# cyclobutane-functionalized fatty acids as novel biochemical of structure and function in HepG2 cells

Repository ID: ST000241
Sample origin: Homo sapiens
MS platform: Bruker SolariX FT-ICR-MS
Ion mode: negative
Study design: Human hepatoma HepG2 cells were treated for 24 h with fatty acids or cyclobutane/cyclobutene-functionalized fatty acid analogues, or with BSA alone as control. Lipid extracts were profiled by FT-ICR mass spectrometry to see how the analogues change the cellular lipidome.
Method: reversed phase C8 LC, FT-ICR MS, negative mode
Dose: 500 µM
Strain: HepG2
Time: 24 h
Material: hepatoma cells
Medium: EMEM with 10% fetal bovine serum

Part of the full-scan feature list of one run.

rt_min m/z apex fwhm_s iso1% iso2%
47.67 768.537 1.0e5 27 - -
47.71 898.554 9.6e4 10 - -
47.88 878.567 1.1e5 9 - -
47.88 830.550 9.3e4 12 - -
47.88 751.515 8.6e4 14 - -
47.94 832.588 1.5e5 8 - -
47.94 671.068 1.4e5 47 - -
48.03 858.601 8.2e4 8 - -
48.06 878.567 1.1e5 4 - -
48.10 768.536 1.4e5 22 - -
48.16 832.574 1.2e5 29 - -
48.19 830.550 9.0e4 6 - -
48.22 1426.916 1.4e5 18 - -
48.25 826.539 1.2e5 13 - -
48.26 858.601 1.0e5 4 - -
48.26 870.523 9.9e4 17 - -
48.26 766.520 8.6e4 6 - -
48.32 878.566 1.3e5 13 - -
48.34 981.099 9.4e4 6 - -
48.37 898.554 1.1e5 7 - -
48.43 847.560 8.8e4 6 - -
48.47 768.536 1.0e5 13 - -
48.47 742.522 9.0e4 4 - -
48.52 981.101 1.1e5 4 - -
48.55 1426.918 9.9e4 4 - -
48.59 832.573 1.0e5 6 - -
48.61 858.601 1.3e5 5 - -
48.61 751.514 1.2e5 32 - -
48.62 1400.908 1.1e5 7 - -
48.65 832.587 1.3e5 30 - -
48.67 858.654 7.2e4 6 - -
48.68 981.099 8.1e4 5 - -
48.73 1426.919 1.2e5 4 - -
48.73 766.521 8.0e4 6 - -
48.74 459.196 7.7e4 13 - -
48.77 671.067 1.3e5 4 - -
48.77 832.574 1.1e5 16 - -
48.83 826.539 1.2e5 17 - -
48.83 844.509 1.0e5 12 - -
48.86 1425.917 1.2e5 16 - -
